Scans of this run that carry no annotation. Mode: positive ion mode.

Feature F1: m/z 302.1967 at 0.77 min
86.1010;0.167  102.0431;0.086  102.1074;0.102  116.0717;0.098  117.0736;0.139  123.1172;0.143  130.0661;0.073  145.0544;0.167  157.1388;0.131  162.0753;0.110  163.0804;0.102  171.0621;0.082  174.0784;0.114  175.1046;0.098  177.1608;0.131  185.1262;0.102  187.1476;0.135  189.1225;0.106  203.9388;0.135  207.0276;0.127  212.9869;0.073  214.1131;0.135  228.1423;0.135  230.0020;0.090  241.1609;0.090  243.0480;0.094  243.0830;0.135  247.0382;0.073  264.8937;0.094  266.0650;0.118  272.9204;0.078  285.0440;0.078  285.1180;0.086  286.1950;0.078  300.1091;0.106  302.1958;1.000

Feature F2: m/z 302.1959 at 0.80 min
86.0973;0.129  101.0237;0.124  102.0904;0.222  123.1008;0.178  123.1207;0.231  136.0684;0.080  163.0779;0.120  173.0919;0.089  184.1556;0.111  202.0831;0.129  202.1143;0.116  209.1217;0.147  215.1372;0.102  228.1152;0.107  241.0589;0.062  242.0927;0.080  243.0977;0.049  244.0487;0.067  244.0767;0.107  256.1240;0.120  265.8994;0.093  268.1220;0.089  272.0690;0.098  282.9733;0.102  283.0068;0.133  283.0302;0.129  283.0638;0.093  284.1436;0.089  285.2742;0.147  286.1803;0.111  300.0780;0.080  302.1967;1.000

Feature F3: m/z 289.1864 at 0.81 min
113.0684;0.126  132.0976;0.203  171.1350;0.217  172.1552;0.224  173.1285;0.287  201.1189;0.147  208.0432;0.126  208.8482;0.175  209.0497;0.231  209.1275;0.154  213.1584;0.133  220.1994;0.112  226.1564;0.280  228.0972;0.140  229.0064;0.161  230.1802;0.161  230.8787;0.077  235.0245;0.119  237.0285;0.140  244.1172;0.140  246.1157;0.217  252.9134;0.217  255.1371;0.357  259.9001;0.147  264.0355;0.126  272.1600;1.000  272.9204;0.098  273.1714;0.266  275.1060;0.364  279.9630;0.133  289.1857;0.371

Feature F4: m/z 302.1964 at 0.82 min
84.0784;0.425  102.0914;0.612  102.1255;0.224  107.0704;0.231  123.1228;0.299  157.0839;0.209  159.0644;0.231  159.0895;0.202  167.0718;0.134  169.0856;0.149  183.0187;0.216  184.1628;0.209  184.1980;0.246  186.0024;0.224  186.0866;0.172  189.0184;0.149  193.0010;0.231  202.1086;0.202  204.0326;0.224  215.1459;0.224  221.0691;0.269  231.0693;0.202  241.0341;0.149  242.1236;0.164  243.0821;0.157  263.0171;0.179  263.8769;0.142  265.9189;0.209  270.0395;0.231  273.0475;0.239  275.0102;0.246  282.9766;0.164  283.1575;0.164  286.0569;0.202  286.1411;0.157  302.1971;1.000

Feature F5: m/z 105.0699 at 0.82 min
104.5589;0.188  105.0709;1.000  105.4016;0.116

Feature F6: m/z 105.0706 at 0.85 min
86.9938;0.075  103.0391;0.061  103.0613;0.122  105.0705;1.000

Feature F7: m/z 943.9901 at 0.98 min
208.0485;0.167  221.0598;0.150  352.9124;0.167  380.1335;0.183  552.9442;0.158  573.9935;0.225  586.5427;0.350  662.8763;0.133  789.9896;0.125  812.4070;0.225  922.0611;0.150  931.5735;0.167  943.9938;1.000

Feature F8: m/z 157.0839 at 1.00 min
97.0324;0.231  120.9820;0.316  129.0933;0.171  134.0247;0.308  138.9921;0.248  139.1119;0.154  141.0517;0.205  142.9835;0.239  157.0863;1.000

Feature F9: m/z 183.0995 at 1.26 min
85.0747;0.022  95.0846;0.088  97.9672;0.099  122.0753;0.085  123.0520;0.096  131.9705;0.080  135.9521;0.104  140.0412;0.069  140.9926;0.069  141.0375;0.080  141.9542;0.066  143.9926;0.080  148.9744;0.082  156.0520;0.047  156.1342;0.212  159.9685;0.217  159.9974;0.063  160.9686;0.058  161.0015;0.088  166.9893;0.088  170.0631;0.069  172.0609;0.080  177.9594;0.058  178.9782;0.058  183.0990;1.000

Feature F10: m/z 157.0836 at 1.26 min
132.0791;0.228  133.9786;0.142  142.0706;0.299  150.0288;0.307  157.0845;1.000

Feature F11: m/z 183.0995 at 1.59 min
84.9572;0.271  88.9307;0.212  97.9705;0.229  113.9657;0.280  123.0454;0.203  125.9585;0.195  130.9327;0.305  141.9558;0.339  148.9599;0.254  159.9663;0.415  164.0710;0.212  165.0869;0.178  174.9859;0.280  177.9796;0.220  179.9815;0.161  183.0981;1.000

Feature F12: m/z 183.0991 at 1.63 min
88.9327;0.132  90.9440;0.118  99.0280;0.167  108.9579;0.114  113.9637;0.101  125.9564;0.132  125.9877;0.118  128.1066;0.127  130.9693;0.088  131.9831;0.132  141.9590;0.057  151.0601;0.132  158.7982;0.075  159.9346;0.171  159.9704;0.610  159.9925;0.140  160.9557;0.088  165.0547;0.123  167.1104;0.088  177.9786;0.228  178.9812;0.215  183.0992;1.000

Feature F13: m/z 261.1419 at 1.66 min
86.0935;0.203  87.1035;0.220  113.0619;0.212  126.0927;0.246  132.1028;0.441  144.0788;0.203  159.0882;0.254  159.1070;0.085  159.2000;0.119  169.0882;0.263  170.1204;0.203  188.0640;0.186  189.1115;0.220  195.8806;0.288  197.0473;0.161  198.1100;0.186  199.1074;0.169  203.0807;0.229  207.1163;0.254  242.9423;0.169  243.1441;0.178  244.0486;0.203  244.1150;0.195  245.0952;0.220  246.0958;0.203  250.1308;0.254  261.1384;1.000

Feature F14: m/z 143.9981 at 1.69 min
85.0638;0.628  115.0633;0.488  125.0952;1.000  127.0539;0.442  138.9900;0.675  144.0007;0.605

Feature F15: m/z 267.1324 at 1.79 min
129.1048;0.240  152.0726;0.178  158.9363;0.202  169.0882;0.202  173.0604;0.124  194.9703;0.217  202.0434;0.132  208.9921;0.240  209.0784;0.140  217.0957;0.140  221.0690;0.186  245.0078;0.178  249.1052;0.240  249.1806;0.209  250.0805;0.271  250.1057;0.132  256.0744;0.264  265.1530;0.163  265.2048;0.155  267.1303;1.000

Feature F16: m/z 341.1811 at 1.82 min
95.0595;0.211  96.0816;0.237  110.0688;0.114  128.9895;0.246  139.0510;0.167  143.1076;0.237  156.0763;0.509  157.0764;0.175  159.1196;0.228  163.0797;0.272  183.0915;0.298  191.1188;0.272  193.0702;0.228  197.1145;0.193  198.0943;0.184  219.1162;0.167  220.1137;0.149  233.0351;0.114  239.0871;0.316  253.1351;0.281  255.0748;0.211  265.1465;0.202  267.9980;0.263  270.0820;0.281  279.1453;0.219  284.1403;0.333  323.1815;0.175  324.3067;0.281  332.6766;0.263  339.0929;0.211  339.1405;0.219  341.1828;1.000

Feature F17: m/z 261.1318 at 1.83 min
75.0424;0.228  102.0270;0.287  129.9729;0.074  143.1099;0.235  153.1009;0.228  167.1002;0.191  183.1427;0.213  188.0504;0.162  188.0696;0.147  189.0705;0.132  206.9559;0.162  207.1049;0.213  207.8967;0.169  210.0673;0.162  221.0750;0.228  230.1168;0.125  239.0379;0.140  243.0587;0.235  245.2292;0.125  256.9931;0.088  261.1329;1.000

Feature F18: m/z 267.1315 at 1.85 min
136.0776;0.179  159.0944;0.252  165.0828;0.228  166.0565;0.089  176.0096;0.244  194.9896;0.187  205.1235;0.236  207.1019;0.171  207.9511;0.122  210.8241;0.219  211.0410;0.187  214.1363;0.122  221.0305;0.163  231.9206;0.333  232.1390;0.333  250.9440;0.211  258.0891;0.309  261.0505;0.106  267.1348;1.000

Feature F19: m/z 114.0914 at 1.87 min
96.0795;0.132  114.0909;1.000

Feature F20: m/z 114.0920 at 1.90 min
113.0577;0.093  113.1038;0.123  114.0913;1.000

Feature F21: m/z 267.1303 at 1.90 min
110.0687;0.122  137.1320;0.117  141.0258;0.174  173.0577;0.117  183.9790;0.122  185.1098;0.080  203.0268;0.113  205.0379;0.099  207.1077;0.127  223.1079;0.131  230.1318;0.070  232.9256;0.127  244.0175;0.103  244.1046;0.136  245.0109;0.155  246.0469;0.113  249.0611;0.174  250.1466;0.127  251.1208;0.146  251.7460;0.028  254.1151;0.103  259.0594;0.117  265.0751;0.066  267.1295;1.000

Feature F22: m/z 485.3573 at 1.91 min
83.0245;0.250  102.0879;0.436  110.0666;0.194  123.1173;0.218  180.0751;0.202  185.0746;0.185  237.1265;0.234  255.1096;0.185  281.0235;0.282  283.1776;0.290  296.1820;0.177  302.1686;0.250  303.0901;0.185  303.1907;0.218  319.1664;0.169  352.1277;0.282  368.0284;0.250  368.8770;0.185  371.0297;0.185  378.1331;0.177  383.1373;0.274  391.1385;0.202  441.1996;0.218  446.5322;0.258  458.9730;0.266  461.0702;0.258  461.1429;0.177  462.2169;0.298  463.0393;0.355  465.1844;0.194  472.1600;0.218  480.6970;0.266  482.8432;0.226  483.2459;0.177  483.8546;0.274  485.3613;1.000

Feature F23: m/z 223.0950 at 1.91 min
86.0953;0.074  99.0774;0.066  113.0173;0.074  126.0635;0.086  146.0237;0.043  153.1376;0.060  159.9668;0.069  163.0750;0.071  172.1130;0.054  178.0523;0.074  181.0168;0.097  183.0642;0.091  183.1127;0.069  188.9716;0.040  189.0975;0.091  194.7781;0.034  205.0804;0.094  207.0988;0.074  208.1002;0.080  223.0939;1.000

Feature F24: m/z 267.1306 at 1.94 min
120.0876;0.050  136.0773;0.093  139.0483;0.111  152.0428;0.090  170.0629;0.093  179.0927;0.054  182.9132;0.108  185.0607;0.054  202.0798;0.093  207.0983;0.108  214.0339;0.086  222.0141;0.140  225.0750;0.097  225.1168;0.079  225.9572;0.136  230.1615;0.072  231.9688;0.036  236.7398;0.021  245.0727;0.093  248.1218;0.065  249.0481;0.097  249.1203;0.068  249.1612;0.151  265.1167;0.090  267.1330;1.000

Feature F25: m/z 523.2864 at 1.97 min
115.0846;0.182  129.1025;0.176  132.0768;0.189  164.0710;0.151  195.0674;0.220  205.1063;0.157  223.0929;0.182  226.0114;0.145  226.1546;0.843  227.1338;0.164  228.1360;0.151  240.1381;0.145  244.0920;0.170  267.0955;0.264  274.1124;0.176  281.1268;0.170  293.0713;0.226  305.1459;0.151  323.1087;0.220  323.1884;0.151  332.2297;0.170  341.2171;0.264  350.1236;0.182  369.2097;0.214  385.0182;0.214  422.2288;0.170  448.6596;0.189  451.4903;0.176  499.0006;0.157  499.4901;0.182  510.4809;0.189  515.2253;0.314  521.1867;0.189  521.2776;0.157  521.3367;0.195  523.2848;1.000

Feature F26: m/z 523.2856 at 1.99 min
101.1118;0.121  113.0704;0.103  129.1007;0.107  144.1027;0.132  162.9965;0.103  196.1037;0.107  223.0842;0.174  226.1571;0.715  260.1377;0.093  273.0554;0.103  280.1265;0.107  283.1208;0.110  283.1509;0.110  313.1435;0.093  323.1458;0.185  326.1311;0.096  338.9059;0.096  347.7284;0.114  362.1346;0.096  365.0471;0.110  372.0625;0.096  374.1051;0.100  378.1372;0.121  395.6534;0.107  408.0646;0.103  430.2341;0.110  432.0867;0.117  437.1850;0.100  443.2393;0.096  461.5367;0.153  465.2362;0.096  466.9517;0.100  482.5547;0.117  511.2242;0.110  513.2344;0.107  523.2884;1.000

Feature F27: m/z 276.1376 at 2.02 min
113.0176;0.393  116.0374;0.382  136.0522;0.303  136.0778;0.169  144.1004;0.303  155.0837;0.180  156.0797;0.247  158.0815;0.303  159.1248;0.214  162.0451;0.360  163.0399;0.236  174.1180;0.371  175.0916;0.360  184.0824;0.337  184.9611;0.258  186.0922;0.281  188.0735;0.270  188.1517;0.483  202.0880;0.393  204.7959;0.225  205.0989;0.236  206.0689;0.337  220.0164;0.382  223.0546;0.281  226.1496;0.303  229.0940;0.348  230.1351;0.202  231.1452;0.382  234.9538;0.303  237.0808;0.258  246.0690;0.337  253.9852;0.202  259.1463;0.303  260.0704;0.393  273.1346;0.258  276.1395;1.000

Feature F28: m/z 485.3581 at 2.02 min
102.0592;0.113  102.0729;0.097  102.0913;0.314  123.1119;0.078  129.0620;0.078  130.0616;0.087  144.1028;0.104  145.0943;0.100  156.0797;0.097  169.1324;0.087  171.0726;0.081  177.0974;0.087  183.1132;0.084  184.1674;0.175  186.0868;0.117  191.0914;0.110  197.0839;0.139  198.9138;0.100  207.1481;0.097  223.0957;0.136  237.1667;0.081  239.0473;0.113  243.1507;0.097  246.1409;0.126  267.1448;0.078  283.1142;0.165  283.1524;0.136  284.1506;0.091  295.1414;0.091  299.1889;0.091  302.1998;0.149  391.1823;0.100  424.3150;0.152  465.1635;0.081  483.1896;0.097  485.3585;1.000

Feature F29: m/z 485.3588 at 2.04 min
102.0928;0.314  123.1207;0.136  144.1052;0.116  160.0153;0.094  184.1673;0.133  215.1285;0.076  223.0665;0.082  223.0992;0.227  229.0789;0.071  237.1206;0.094  241.1415;0.122  249.0834;0.099  253.0941;0.091  257.1497;0.079  279.1940;0.099  283.1570;0.074  287.1326;0.085  288.1086;0.091  292.0669;0.091  297.0982;0.076  298.0706;0.082  299.1455;0.085  302.1981;0.178  303.1943;0.091  312.0169;0.079  333.0366;0.076  339.1334;0.091  349.0853;0.079  350.0422;0.076  391.6984;0.074  398.2405;0.076  411.7137;0.110  424.0360;0.091  437.7600;0.164  443.1348;0.074  485.3605;1.000

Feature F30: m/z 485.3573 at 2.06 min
85.0398;0.189  86.0954;0.114  117.0801;0.173  129.0977;0.178  143.1028;0.130  144.1075;0.146  190.1151;0.146  212.0955;0.173  213.1024;0.151  214.1276;0.119  225.0635;0.151  257.0983;0.130  283.0964;0.146  283.1541;0.151  286.1646;0.184  294.1463;0.141  295.0932;0.119  302.1940;0.119  305.1496;0.114  305.2400;0.130  308.1382;0.178  364.9557;0.135  398.1805;0.216  411.1518;0.162  418.0980;0.157  422.8390;0.124  424.2119;0.124  429.8540;0.114  441.1704;0.162  442.1497;0.124  447.2142;0.119  456.0467;0.227  468.2390;0.135  470.2277;0.130  483.7758;0.184  485.3591;1.000

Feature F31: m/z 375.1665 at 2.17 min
95.0594;0.191  110.0721;0.330  110.0896;0.278  130.0841;0.252  136.0660;0.313  137.0830;0.217  155.1206;0.235  156.0762;0.730  158.1013;0.244  161.0976;0.217  172.1367;0.270  180.1392;0.356  183.8979;0.330  187.1066;0.383  189.1251;0.217  192.1028;0.183  222.9056;0.226  223.1495;0.287  232.1269;0.200  240.0950;0.261  245.0544;0.200  245.0794;0.374  255.1255;0.183  282.9530;0.200  285.1346;0.287  286.1241;0.200  298.0459;0.244  315.1622;0.226  332.0672;0.217  338.1508;0.200  339.1440;0.209  340.1570;0.261  356.2277;0.200  373.1498;0.209  373.2347;0.191  375.1675;1.000

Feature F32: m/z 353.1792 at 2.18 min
86.0935;0.086  120.0769;0.095  143.1098;0.092  165.0265;0.058  171.1166;0.068  179.1063;0.101  183.9169;0.095  190.0986;0.089  192.0779;0.074  194.0564;0.104  197.1312;0.092  209.0524;0.074  219.0689;0.058  229.1208;0.107  239.0999;0.068  239.1270;0.071  240.1135;0.071  242.0925;0.080  255.1319;0.089  267.0435;0.077  278.0923;0.080  287.1929;0.064  289.1198;0.061  293.1493;0.080  303.1622;0.077  308.1342;0.095  315.0844;0.061  317.1522;0.074  325.1534;0.083  330.1821;0.068  331.0439;0.068  333.0252;0.074  334.1418;0.071  342.1690;0.083  351.1937;0.126  353.1811;1.000

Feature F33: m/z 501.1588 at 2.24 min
86.0990;0.061  105.1094;0.087  147.0749;0.075  163.0421;0.063  183.0320;0.059  197.1255;0.059  205.0264;0.066  211.0294;0.087  214.1158;0.077  226.0533;0.080  229.0695;0.059  230.0863;0.061  237.1134;0.070  260.1465;0.073  263.0395;0.063  269.0682;0.077  269.1172;0.080  270.9629;0.068  280.0827;0.061  283.1506;0.066  320.0741;0.073  335.6980;0.068  376.1141;0.063  381.1673;0.068  386.2032;0.061  403.1311;0.061  411.1353;0.063  414.7127;0.073  421.2881;0.066  421.6602;0.075  445.0645;0.063  459.9332;0.073  486.6839;0.063  491.7096;0.087  498.7427;0.059  501.1565;1.000

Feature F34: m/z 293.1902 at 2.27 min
86.0851;0.214  97.0992;0.205  101.0636;0.124  102.0898;0.538  103.0937;0.105  111.0927;0.114  119.0513;0.133  123.0454;0.138  123.1170;0.548  124.1191;0.114  128.1065;0.186  130.0591;0.100  145.0508;0.114  162.0772;0.162  169.1062;0.148  184.0924;0.129  185.0637;0.181  187.0902;0.143  193.1391;0.586  201.8819;0.152  202.1086;1.000  203.1090;0.257  204.1121;0.133  206.1514;0.186  211.0930;0.138  228.1268;0.181  229.0966;0.100  230.0199;0.105  235.0945;0.114  241.0864;0.100  247.0630;0.114  249.0892;0.114  257.1684;0.100  266.0323;0.095  284.1870;0.124  293.1916;0.776

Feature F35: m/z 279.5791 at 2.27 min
110.9584;0.174  113.0703;0.119  116.9852;0.114  120.0442;0.109  125.0349;0.154  149.0036;0.179  154.0583;0.114  157.0737;0.119  159.0001;0.139  178.0365;0.109  180.0296;0.189  184.0600;0.159  185.0068;0.114  185.0766;0.134  187.0925;0.124  195.1147;0.154  197.1367;0.134  201.0057;0.154  202.0073;0.119  211.0352;0.139  213.1029;0.119  233.0166;0.154  235.1281;0.154  237.1325;0.204  238.0104;0.154  257.0343;0.174  259.0643;0.284  260.0635;0.129  261.0343;0.159  262.1391;0.129  262.1778;0.134  267.8772;0.124  268.0700;1.000  269.0695;0.129  269.0976;0.149  277.0714;0.358

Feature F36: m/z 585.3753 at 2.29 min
102.0899;0.172  102.1254;0.075  120.0856;0.086  123.1169;0.138  138.0967;0.112  141.1023;0.103  143.1098;0.078  202.0799;0.086  202.1064;0.259  203.1100;0.147  209.0609;0.095  212.0982;0.141  252.0998;0.078  271.0939;0.083  278.1463;0.092  284.1844;0.316  285.1949;0.086  302.1891;0.080  315.1019;0.109  329.0430;0.083  373.2922;0.095  385.2698;0.195  402.2119;0.115  408.1164;0.103  437.1552;0.083  439.4567;0.101  455.0984;0.095  459.1091;0.101  479.1653;0.126  479.9764;0.083  480.1990;0.086  485.3622;0.080  527.2462;0.083  529.2144;0.101  566.1057;0.080  585.3727;1.000

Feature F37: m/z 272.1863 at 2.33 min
89.0565;0.181  123.1160;0.310  124.1212;0.181  140.1378;0.129  162.0720;0.267  170.9966;0.155  171.0487;0.207  171.0956;0.181  171.1267;0.302  190.0545;0.328  191.0826;0.250  202.1114;0.267  214.1273;0.190  228.0486;0.310  232.0387;0.328  234.9500;0.276  241.1079;0.164  252.9541;0.198  258.1747;0.172  259.1777;0.164  272.1849;1.000

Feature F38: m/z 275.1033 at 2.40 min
109.1014;0.053  110.0708;0.076  130.0615;0.122  136.0704;0.051  156.0870;0.067  158.1063;0.051  159.0915;0.628  160.0985;0.113  168.0805;0.217  173.1232;0.058  184.0770;0.333  186.0947;0.053  186.1137;0.055  188.0709;0.162  194.0731;0.058  195.0676;0.065  198.9782;0.051  200.0752;0.058  202.0456;0.069  202.0860;1.000  202.1397;0.074  203.0899;0.125  203.9416;0.062  205.0665;0.055  212.0677;0.115  226.1403;0.072  229.1036;0.072  230.0835;0.058  230.1046;0.053  231.1100;0.055  240.0692;0.152  249.0297;0.053  257.0888;0.076  258.0703;0.143  259.0755;0.053  275.1035;0.760

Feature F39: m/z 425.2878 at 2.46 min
93.0738;0.179  102.0550;0.187  117.0885;0.325  120.0750;0.228  129.1014;0.285  136.0775;0.195  159.1043;0.187  177.1155;0.219  182.0848;0.228  187.0792;0.187  202.0913;0.244  207.1046;0.195  213.0679;0.195  229.1387;0.268  233.0773;0.219  248.1440;0.211  253.1664;0.431  259.0688;0.317  269.0876;0.195  269.1725;0.187  285.1545;0.195  295.1715;0.236  299.0435;0.309  303.1106;0.268  309.1489;0.276  319.2336;0.211  333.1485;0.219  339.2097;0.203  388.1976;0.203  389.0180;0.268  397.2348;0.228  405.6819;0.268  415.2560;0.228  423.1457;0.252  423.2234;0.268  425.2838;1.000

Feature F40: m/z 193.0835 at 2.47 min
101.0576;0.173  101.0797;0.173  120.0791;0.147  148.0789;0.104  149.9386;0.095  158.9588;0.125  160.0579;0.139  174.9719;0.177  175.9726;0.143  176.0254;0.117  176.9829;0.100  180.0751;0.143  193.0853;1.000

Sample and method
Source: Homo sapiens
MS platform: maXis
Material: skin swab, upper back
Clinical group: healthy
Method: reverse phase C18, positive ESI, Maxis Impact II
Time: Week 7
Study: Lululemon clothes study
Keywords: clothes, beauty
